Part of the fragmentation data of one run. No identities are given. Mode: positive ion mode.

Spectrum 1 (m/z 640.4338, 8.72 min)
640.435 / 100
337.108 / 20
325.198 / 18
637.497 / 7
326.208 / 6
637.443 / 6
115.076 / 6
638.518 / 5
133.086 / 5
638.423 / 5

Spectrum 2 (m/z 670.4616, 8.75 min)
670.465 / 100
667.518 / 11
337.109 / 7
667.472 / 6
668.448 / 5
667.390 / 4
365.143 / 3
668.516 / 3
325.197 / 3
233.174 / 2

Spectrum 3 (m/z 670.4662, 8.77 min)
670.464 / 100
667.509 / 4
117.093 / 3
667.384 / 2
365.143 / 2
667.459 / 2
337.105 / 2
668.524 / 2
668.430 / 2
447.297 / 2
389.263 / 2
563.378 / 1
354.075 / 1
667.953 / 1

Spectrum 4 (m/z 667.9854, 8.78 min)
665.499 / 100
365.140 / 98
117.093 / 95
665.446 / 62
563.387 / 60
175.134 / 51
447.295 / 51
666.440 / 46
313.205 / 45
337.107 / 43
505.338 / 35
664.484 / 34
387.231 / 29
215.153 / 29

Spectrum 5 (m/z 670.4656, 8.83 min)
670.465 / 100
175.135 / 3
117.094 / 3
447.298 / 2
389.258 / 2
667.514 / 2
563.384 / 2
621.428 / 1
505.345 / 1
407.221 / 1
331.212 / 1
186.125 / 1
325.209 / 1
448.301 / 1
157.107 / 1
668.396 / 1
617.318 / 1
667.374 / 1

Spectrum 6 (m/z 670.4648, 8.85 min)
670.465 / 100
407.210 / 5
389.256 / 4
175.138 / 3
337.107 / 3
117.092 / 2
447.301 / 2
667.513 / 2
667.470 / 2
233.181 / 2
667.435 / 2
331.213 / 2
365.140 / 2
668.406 / 1
621.434 / 1
668.442 / 1
186.127 / 1
505.338 / 1

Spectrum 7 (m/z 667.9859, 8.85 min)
665.503 / 100
117.095 / 71
389.258 / 59
337.107 / 58
175.136 / 55
447.304 / 52
621.426 / 41
186.128 / 38
664.499 / 35
115.077 / 34
563.386 / 29
325.195 / 22
371.243 / 22
157.106 / 21
505.355 / 21

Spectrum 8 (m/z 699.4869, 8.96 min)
699.484 / 100
184.075 / 51
117.093 / 7
697.460 / 4
175.133 / 4
311.301 / 4
447.296 / 3
389.253 / 2
621.426 / 2
696.981 / 2
337.114 / 2
401.232 / 2
313.210 / 2
563.370 / 2
186.127 / 2

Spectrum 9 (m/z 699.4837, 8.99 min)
699.485 / 100
184.076 / 18
117.091 / 3
175.135 / 3
447.294 / 2
621.416 / 2
337.108 / 2
679.461 / 2
389.256 / 2
157.106 / 2
505.341 / 2
186.129 / 2
563.388 / 1
622.439 / 1
233.181 / 1
371.244 / 1
697.468 / 1
696.471 / 1

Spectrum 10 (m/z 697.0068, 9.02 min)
389.258 / 100
505.341 / 91
447.297 / 88
117.093 / 71
175.136 / 68
157.107 / 66
563.382 / 50
331.212 / 48
233.175 / 43
621.434 / 40
695.482 / 40
337.105 / 34
679.464 / 30
506.340 / 28
694.481 / 27
273.186 / 25
99.080 / 25
693.480 / 19

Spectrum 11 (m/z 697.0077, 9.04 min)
117.093 / 100
447.292 / 88
175.135 / 78
389.252 / 63
563.373 / 56
186.127 / 53
505.337 / 52
679.466 / 45
695.471 / 40
694.465 / 32
621.417 / 31
157.107 / 30
233.178 / 30
506.344 / 29
693.462 / 28
331.215 / 26
337.110 / 25
115.078 / 25

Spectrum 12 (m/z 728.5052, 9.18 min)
728.503 / 100
725.843 / 13
725.506 / 13
726.171 / 12
726.503 / 6
117.092 / 4
505.333 / 3
389.255 / 3
447.297 / 3
337.110 / 3
175.135 / 2
726.841 / 2
184.076 / 2
390.259 / 2
186.126 / 2
331.210 / 2
157.106 / 2
313.203 / 2

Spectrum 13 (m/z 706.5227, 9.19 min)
365.139 / 100
184.076 / 78
366.142 / 26
117.091 / 20
175.135 / 12
108.086 / 12
87.046 / 10
157.125 / 10
337.107 / 10
137.110 / 8
233.178 / 8
99.081 / 6
115.076 / 6
185.080 / 5
703.457 / 5
166.129 / 4
349.267 / 4
703.536 / 3

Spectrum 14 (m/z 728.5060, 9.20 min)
728.505 / 100
725.501 / 10
725.838 / 9
726.176 / 7
726.510 / 4
505.340 / 3
117.092 / 3
186.126 / 3
621.418 / 2
563.385 / 2
175.136 / 2
726.849 / 2
679.466 / 2
447.296 / 2
389.257 / 2
157.124 / 1
157.103 / 1
331.209 / 1

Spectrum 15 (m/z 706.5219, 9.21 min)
365.139 / 100
184.076 / 65
117.091 / 23
366.142 / 19
108.087 / 16
175.134 / 16
87.046 / 15
157.125 / 15
337.107 / 11
233.177 / 11
115.077 / 10
99.083 / 8
137.109 / 8
185.078 / 6
367.147 / 5
703.526 / 5
309.235 / 5
79.065 / 5

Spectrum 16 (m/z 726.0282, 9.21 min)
447.297 / 100
175.135 / 98
117.092 / 95
505.339 / 90
186.126 / 74
389.251 / 70
723.402 / 69
563.381 / 68
679.467 / 67
621.425 / 59
157.105 / 48
233.174 / 43
313.205 / 43
331.215 / 42
215.148 / 35
724.478 / 31
157.123 / 28
409.274 / 27

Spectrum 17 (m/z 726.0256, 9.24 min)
337.108 / 100
117.093 / 87
447.297 / 83
563.382 / 63
505.342 / 57
389.255 / 49
186.126 / 48
679.474 / 43
621.425 / 37
115.077 / 35
175.134 / 30
157.103 / 28
233.176 / 27
438.295 / 25
723.394 / 24
371.243 / 23
184.075 / 23
506.339 / 21

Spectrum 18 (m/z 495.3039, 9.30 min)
495.304 / 100
494.569 / 36
495.578 / 16

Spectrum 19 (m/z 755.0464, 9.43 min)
117.093 / 100
505.338 / 88
447.299 / 84
175.135 / 80
389.256 / 74
563.382 / 71
157.124 / 47
621.424 / 44
679.463 / 43
233.177 / 38
331.211 / 38
186.127 / 37
184.079 / 37
737.503 / 34
115.076 / 30
313.200 / 30
99.083 / 30
506.342 / 29

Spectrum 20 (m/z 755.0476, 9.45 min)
447.297 / 100
175.135 / 99
563.379 / 78
621.422 / 71
186.127 / 69
117.093 / 68
505.337 / 66
157.105 / 60
389.254 / 56
184.074 / 54
115.077 / 47
679.474 / 46
313.200 / 42
337.109 / 41
331.215 / 39
157.123 / 36
233.178 / 35
737.502 / 35

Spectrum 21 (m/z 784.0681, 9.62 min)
117.091 / 100
389.254 / 94
186.126 / 89
563.382 / 88
447.295 / 85
175.135 / 82
505.339 / 80
621.421 / 67
679.468 / 60
115.075 / 48
157.106 / 42
233.175 / 38
680.464 / 37
564.382 / 32
99.081 / 31
215.147 / 30
737.500 / 29
448.297 / 28

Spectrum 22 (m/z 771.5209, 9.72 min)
771.522 / 100
117.093 / 16
115.076 / 14
337.105 / 13
621.419 / 13
87.045 / 12
447.302 / 12
157.127 / 11
505.333 / 11
679.466 / 11
175.131 / 8
233.178 / 8
389.252 / 7
619.418 / 6
101.098 / 6
365.139 / 5
561.364 / 5
563.384 / 5

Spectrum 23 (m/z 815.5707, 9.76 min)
815.566 / 100
337.108 / 6
447.289 / 5
117.092 / 5
505.337 / 5
679.471 / 4
621.423 / 4
563.373 / 3
175.134 / 3
389.253 / 3
186.126 / 3
365.137 / 3
564.382 / 3
157.127 / 3
737.514 / 2
795.559 / 2
331.210 / 2
159.140 / 2

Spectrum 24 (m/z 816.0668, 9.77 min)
816.067 / 100
337.109 / 6
505.342 / 5
117.091 / 5
447.299 / 4
621.418 / 4
679.467 / 3
563.381 / 3
737.509 / 3
389.255 / 3
157.123 / 3
186.126 / 3
175.135 / 2
448.300 / 2
795.543 / 2
233.174 / 2
157.105 / 2
680.472 / 2

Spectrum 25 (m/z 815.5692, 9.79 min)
815.567 / 100
505.337 / 5
447.297 / 4
679.470 / 4
337.109 / 4
563.383 / 4
737.504 / 4
621.421 / 4
389.255 / 4
117.092 / 3
175.134 / 3
186.125 / 2
215.148 / 2
157.105 / 2
99.080 / 2
622.428 / 2
506.340 / 2
233.176 / 2

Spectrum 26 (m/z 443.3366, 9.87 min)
443.337 / 100

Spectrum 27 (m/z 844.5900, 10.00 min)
844.587 / 100
505.338 / 6
117.092 / 5
447.294 / 5
389.253 / 5
563.383 / 4
679.463 / 4
621.429 / 4
337.104 / 3
737.507 / 3
365.140 / 3
564.383 / 3
157.103 / 2
680.466 / 2
795.544 / 2
233.175 / 2
175.133 / 2
215.143 / 2

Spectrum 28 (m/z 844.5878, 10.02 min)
844.589 / 100
679.462 / 4
621.425 / 4
737.514 / 4
337.109 / 4
389.253 / 3
505.338 / 3
447.296 / 3
175.133 / 3
117.092 / 3
563.375 / 3
157.124 / 2
186.129 / 2
795.535 / 2
680.473 / 2
738.514 / 2
99.082 / 2
561.365 / 1

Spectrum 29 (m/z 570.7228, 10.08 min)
570.724 / 100
337.107 / 13
249.068 / 9
261.117 / 8
174.073 / 7
563.381 / 7
365.151 / 7
307.111 / 7
247.047 / 6
539.271 / 5
447.299 / 5

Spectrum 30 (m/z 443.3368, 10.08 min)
443.338 / 100
389.173 / 8
315.099 / 7
259.035 / 6
441.319 / 5

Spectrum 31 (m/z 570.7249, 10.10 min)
570.722 / 100
174.074 / 12
204.093 / 7
337.105 / 7
365.148 / 7
249.063 / 6

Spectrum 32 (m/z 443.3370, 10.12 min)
443.339 / 100
389.178 / 8
315.103 / 4

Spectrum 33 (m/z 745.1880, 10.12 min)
745.181 / 100
621.427 / 7
467.318 / 7
409.271 / 6
389.251 / 5
679.467 / 5
380.245 / 5
467.812 / 5
525.860 / 5
554.367 / 4
496.333 / 4
438.290 / 4
337.104 / 4
525.356 / 4
117.093 / 4
505.337 / 4
115.076 / 4
737.501 / 3

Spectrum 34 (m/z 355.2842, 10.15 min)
355.283 / 100
105.032 / 8

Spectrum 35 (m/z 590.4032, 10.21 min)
590.404 / 100
249.064 / 5
174.074 / 4
505.333 / 3
389.259 / 3
117.090 / 3
337.106 / 3
447.310 / 3
563.382 / 3
233.119 / 2
262.135 / 2
365.157 / 2
588.560 / 2
209.036 / 2

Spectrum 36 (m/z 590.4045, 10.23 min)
590.404 / 100
117.092 / 5
174.074 / 5
505.327 / 5
233.110 / 4
563.380 / 4
203.091 / 3
389.248 / 3
423.191 / 3
313.202 / 3
337.104 / 3
331.222 / 2
249.069 / 2
247.048 / 2
438.293 / 2
251.061 / 2
351.229 / 2
279.909 / 2

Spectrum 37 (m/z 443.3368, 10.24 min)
443.337 / 100
389.172 / 10
333.111 / 4
315.098 / 4
441.318 / 3
179.068 / 3

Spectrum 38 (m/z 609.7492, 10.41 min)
609.752 / 100
447.299 / 6
505.337 / 4
174.076 / 4
313.200 / 3
117.091 / 3
563.373 / 3
232.113 / 3
175.135 / 3
204.095 / 2
409.276 / 2
539.282 / 2
331.213 / 2
380.249 / 2
155.057 / 2
186.125 / 2
203.094 / 2
261.140 / 2

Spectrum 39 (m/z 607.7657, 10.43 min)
389.253 / 100
447.298 / 65
467.304 / 56
563.377 / 54
175.134 / 51
174.075 / 47
438.288 / 47
117.091 / 46
605.426 / 44
313.198 / 42
505.338 / 41
583.394 / 32
409.270 / 29
496.330 / 28
380.750 / 27
155.079 / 27
603.419 / 26
503.326 / 25

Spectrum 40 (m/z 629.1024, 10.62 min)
629.100 / 100
447.298 / 8
438.290 / 6
409.271 / 6
505.330 / 5
117.093 / 4
389.253 / 4
467.318 / 4
380.250 / 3
496.332 / 3
174.072 / 3
232.113 / 3
563.371 / 3
621.422 / 3
175.134 / 3
496.832 / 2
203.091 / 2
204.090 / 2

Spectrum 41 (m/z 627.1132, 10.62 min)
624.036 / 100
625.037 / 16
447.293 / 12
563.375 / 11
623.032 / 9
621.419 / 7
542.017 / 7
478.004 / 5
409.267 / 5
389.255 / 5
467.315 / 5
541.010 / 5
560.014 / 5
525.354 / 5
438.288 / 5
117.092 / 4
505.332 / 4
390.258 / 4

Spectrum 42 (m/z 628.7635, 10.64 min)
628.764 / 100
447.299 / 7
505.338 / 6
621.422 / 5
117.091 / 5
563.375 / 4
467.312 / 4
496.338 / 4
389.253 / 4
380.255 / 4
438.289 / 4
409.275 / 3
174.073 / 3
247.047 / 2
99.082 / 2
204.091 / 2
215.146 / 2
597.322 / 2

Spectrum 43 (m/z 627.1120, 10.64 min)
624.036 / 100
625.043 / 12
542.011 / 10
623.036 / 10
447.300 / 9
389.256 / 8
621.425 / 7
505.335 / 7
380.249 / 7
563.376 / 6
409.271 / 6
331.210 / 5
438.296 / 5
261.137 / 4
115.079 / 4
175.135 / 4
313.204 / 4
117.094 / 4

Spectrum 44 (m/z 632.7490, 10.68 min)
629.435 / 100
629.100 / 47
629.768 / 44
630.102 / 15
628.756 / 9
630.437 / 7
481.237 / 4
447.297 / 4
174.073 / 4
621.418 / 4
563.375 / 4
365.147 / 4
209.033 / 4
249.043 / 3
232.116 / 3
286.886 / 3
505.340 / 3
249.064 / 3

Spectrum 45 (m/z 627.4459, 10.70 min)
624.037 / 100
505.334 / 34
447.295 / 26
625.036 / 23
563.377 / 22
621.418 / 21
117.093 / 20
389.249 / 15
313.199 / 14
409.274 / 14
380.248 / 13
175.135 / 12
448.302 / 12
331.209 / 11
496.338 / 11
564.377 / 11
438.288 / 10
371.244 / 10

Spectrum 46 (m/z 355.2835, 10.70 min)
355.282 / 100
285.030 / 5

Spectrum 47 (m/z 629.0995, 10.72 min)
629.100 / 100
447.299 / 8
621.425 / 7
505.336 / 6
563.379 / 5
389.253 / 5
409.270 / 4
117.092 / 4
438.291 / 3
438.789 / 3
249.064 / 3
380.750 / 2
496.327 / 2
204.091 / 2
174.073 / 2
233.113 / 2
342.223 / 2
331.218 / 2

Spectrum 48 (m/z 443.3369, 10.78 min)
443.337 / 100
389.173 / 10
179.070 / 5
259.036 / 5
315.102 / 5
333.108 / 4
115.963 / 4
441.312 / 4
390.168 / 3

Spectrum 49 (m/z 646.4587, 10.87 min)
337.107 / 100
447.294 / 39
505.336 / 27
380.253 / 26
117.093 / 25
496.335 / 21
563.375 / 20
331.210 / 19
389.253 / 18
409.273 / 18
621.420 / 18
186.131 / 15
438.293 / 15
232.112 / 14
157.104 / 13
438.790 / 13
380.748 / 12
409.769 / 12

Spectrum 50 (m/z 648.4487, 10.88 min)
648.447 / 100
337.108 / 59
447.293 / 8
338.107 / 8
467.312 / 6
563.379 / 6
621.422 / 6
389.252 / 6
505.330 / 5
438.293 / 5
409.771 / 4
525.359 / 4
175.134 / 4
186.125 / 4
380.249 / 4
409.274 / 3
448.301 / 3
351.224 / 3

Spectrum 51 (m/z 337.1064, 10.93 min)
337.106 / 100
335.179 / 12
335.220 / 7

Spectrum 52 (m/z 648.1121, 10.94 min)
648.111 / 100
337.107 / 23
447.297 / 9
409.269 / 7
505.336 / 6
621.422 / 6
438.291 / 6
380.248 / 6
563.376 / 6
496.335 / 5
389.256 / 5
467.310 / 4
409.775 / 4
338.110 / 4
117.091 / 3
554.369 / 3
331.209 / 3
232.116 / 3

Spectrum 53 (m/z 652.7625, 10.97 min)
337.107 / 100
649.113 / 22
338.111 / 17
649.451 / 15
649.790 / 8
339.113 / 5
597.316 / 5
505.333 / 4
423.196 / 4
621.422 / 4
648.772 / 4
209.031 / 3
483.230 / 3
251.057 / 3
365.146 / 3

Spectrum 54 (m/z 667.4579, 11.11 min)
667.458 / 100
389.254 / 10
621.426 / 8
447.294 / 7
409.266 / 6
505.336 / 6
563.373 / 6
117.091 / 5
175.134 / 4
467.814 / 4
186.126 / 4
438.787 / 4
438.295 / 4
273.194 / 4
351.226 / 4
503.321 / 4
99.080 / 4
664.461 / 3

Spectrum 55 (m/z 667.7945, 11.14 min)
667.793 / 100
447.292 / 11
438.288 / 8
389.251 / 7
505.335 / 7
621.418 / 5
380.248 / 5
409.270 / 5
525.350 / 5
563.379 / 5
371.245 / 4
467.306 / 4
351.226 / 4
175.134 / 4
215.147 / 4
525.860 / 4
439.291 / 3
429.282 / 3

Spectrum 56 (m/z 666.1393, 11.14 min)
117.092 / 100
505.332 / 91
447.294 / 89
563.381 / 76
438.292 / 73
389.253 / 63
467.311 / 57
496.328 / 51
621.416 / 50
351.228 / 43
525.353 / 41
409.264 / 41
438.790 / 39
175.136 / 35
409.770 / 34
331.213 / 34
663.470 / 34
186.126 / 33

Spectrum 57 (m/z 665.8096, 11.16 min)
117.091 / 100
438.289 / 94
389.253 / 89
380.248 / 84
467.313 / 84
621.420 / 80
409.271 / 79
563.376 / 79
447.294 / 79
505.336 / 77
496.329 / 57
157.106 / 55
233.176 / 55
186.126 / 46
663.466 / 44
467.815 / 44
351.229 / 43
313.203 / 41

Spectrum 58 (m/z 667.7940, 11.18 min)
667.794 / 100
389.254 / 9
447.298 / 8
505.337 / 8
409.269 / 7
621.416 / 6
467.309 / 6
438.289 / 6
117.091 / 5
496.334 / 5
563.379 / 5
380.247 / 5
313.201 / 4
175.134 / 4
351.224 / 3
186.124 / 3
525.355 / 3
467.812 / 3

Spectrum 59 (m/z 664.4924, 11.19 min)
447.297 / 100
117.092 / 99
467.311 / 91
389.254 / 83
380.248 / 83
621.422 / 82
505.336 / 79
563.380 / 68
409.269 / 67
175.134 / 58
438.293 / 57
467.816 / 51
496.331 / 49
157.105 / 46
99.081 / 40
409.772 / 40
186.125 / 37
313.201 / 35

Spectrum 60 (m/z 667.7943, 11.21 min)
667.793 / 100
447.294 / 7
389.250 / 6
409.268 / 6
438.293 / 6
621.421 / 5
505.339 / 5
563.377 / 5
117.093 / 4
467.311 / 4
175.134 / 4
380.246 / 4
525.354 / 4
496.332 / 3
409.769 / 3
467.812 / 3
438.790 / 3
186.125 / 3

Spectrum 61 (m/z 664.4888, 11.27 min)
447.298 / 100
438.292 / 91
380.249 / 78
505.337 / 77
117.092 / 75
563.378 / 73
621.428 / 67
389.252 / 66
409.265 / 62
467.309 / 60
175.134 / 56
351.228 / 49
380.752 / 45
467.814 / 41
496.334 / 41
186.125 / 38
157.123 / 37
331.212 / 37

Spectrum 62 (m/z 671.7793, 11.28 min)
668.461 / 100
668.125 / 96
668.796 / 42
667.800 / 20
505.342 / 8
669.127 / 8
232.117 / 5
481.227 / 5
286.886 / 5
174.073 / 5
669.465 / 5
506.347 / 4
563.370 / 4
621.424 / 4
209.034 / 4
671.776 / 4
365.155 / 4
541.266 / 4

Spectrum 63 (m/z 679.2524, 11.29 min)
365.137 / 100
337.107 / 52
366.141 / 23
338.111 / 12

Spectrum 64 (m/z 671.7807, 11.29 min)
668.461 / 100
668.130 / 98
668.796 / 37
667.793 / 25
669.135 / 12
563.376 / 8
621.418 / 7
423.193 / 7
539.280 / 6
622.431 / 6
365.141 / 6
232.113 / 6
668.555 / 5
447.296 / 5
505.346 / 5
183.078 / 5
597.318 / 5
174.074 / 5

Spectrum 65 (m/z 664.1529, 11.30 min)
447.296 / 100
389.254 / 95
467.309 / 93
409.270 / 90
438.289 / 87
117.091 / 83
621.421 / 82
563.381 / 69
380.246 / 68
505.338 / 66
496.331 / 62
438.794 / 62
175.133 / 59
186.126 / 58
467.809 / 48
233.178 / 47
409.773 / 42
157.125 / 39

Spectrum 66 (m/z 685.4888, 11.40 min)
505.339 / 100
563.377 / 77
389.253 / 68
447.290 / 62
409.268 / 57
679.462 / 56
496.334 / 51
438.287 / 45
621.426 / 44
380.250 / 42
117.093 / 42
409.773 / 37
525.347 / 36
467.315 / 34
273.191 / 31
351.234 / 29
554.372 / 28
186.124 / 26

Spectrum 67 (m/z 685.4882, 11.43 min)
505.336 / 100
621.417 / 79
447.294 / 77
409.272 / 74
117.092 / 67
679.466 / 67
467.309 / 66
438.285 / 58
496.333 / 57
563.381 / 53
175.132 / 52
389.251 / 47
351.225 / 46
680.469 / 45
380.248 / 45
233.175 / 41
564.382 / 40
409.770 / 38

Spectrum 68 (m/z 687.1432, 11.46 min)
687.142 / 100
563.379 / 8
447.295 / 7
389.254 / 6
117.092 / 6
496.333 / 6
438.289 / 6
409.269 / 6
621.419 / 6
467.310 / 6
679.461 / 6
380.248 / 6
505.337 / 5
186.126 / 4
496.832 / 3
438.790 / 3
313.202 / 3
175.135 / 3

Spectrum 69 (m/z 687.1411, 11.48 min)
687.141 / 100
505.338 / 9
389.253 / 8
117.090 / 7
447.295 / 7
438.291 / 7
563.381 / 7
679.462 / 6
409.267 / 6
467.309 / 6
496.330 / 5
621.423 / 5
175.135 / 4
438.795 / 4
409.770 / 4
186.127 / 3
525.352 / 3
467.814 / 3

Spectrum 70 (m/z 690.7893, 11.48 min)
687.141 / 100
687.474 / 99
687.812 / 62
688.144 / 20
686.807 / 10
688.485 / 5
203.094 / 4

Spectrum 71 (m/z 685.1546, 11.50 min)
447.295 / 100
505.335 / 81
389.251 / 80
438.289 / 69
679.468 / 69
117.093 / 64
409.268 / 61
496.334 / 59
467.310 / 56
409.771 / 50
621.417 / 49
380.248 / 43
175.134 / 42
563.379 / 40
186.127 / 37
313.201 / 35
157.122 / 34
467.816 / 33

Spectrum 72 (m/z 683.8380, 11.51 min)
447.297 / 100
389.255 / 91
438.290 / 82
505.333 / 76
467.315 / 70
409.267 / 65
365.138 / 61
563.376 / 61
117.091 / 59
496.333 / 56
679.461 / 56
366.138 / 55
621.424 / 53
409.770 / 47
554.370 / 47
175.135 / 42
380.247 / 42
157.121 / 42

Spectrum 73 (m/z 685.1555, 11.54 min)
409.269 / 100
447.296 / 100
438.289 / 87
389.255 / 86
380.248 / 81
621.423 / 79
467.310 / 75
679.463 / 73
563.383 / 66
496.335 / 61
117.089 / 57
186.125 / 52
505.336 / 51
351.227 / 44
157.103 / 43
496.836 / 38
215.147 / 38
438.795 / 36

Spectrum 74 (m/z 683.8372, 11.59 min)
409.269 / 100
679.462 / 64
438.290 / 64
366.141 / 62
563.374 / 61
467.312 / 61
380.247 / 61
389.251 / 59
447.292 / 57
621.421 / 56
496.328 / 51
117.093 / 47
175.134 / 42
365.137 / 38
331.211 / 35
505.335 / 35
351.224 / 34
467.813 / 34

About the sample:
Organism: Homo sapiens
MS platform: maXis
Preparation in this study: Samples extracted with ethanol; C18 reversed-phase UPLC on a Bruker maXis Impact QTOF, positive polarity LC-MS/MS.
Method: C18 RP-UPLC maXis Impact positive mode
Material: oral cavity swab
Clinical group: healthy late preterm infant
Tags: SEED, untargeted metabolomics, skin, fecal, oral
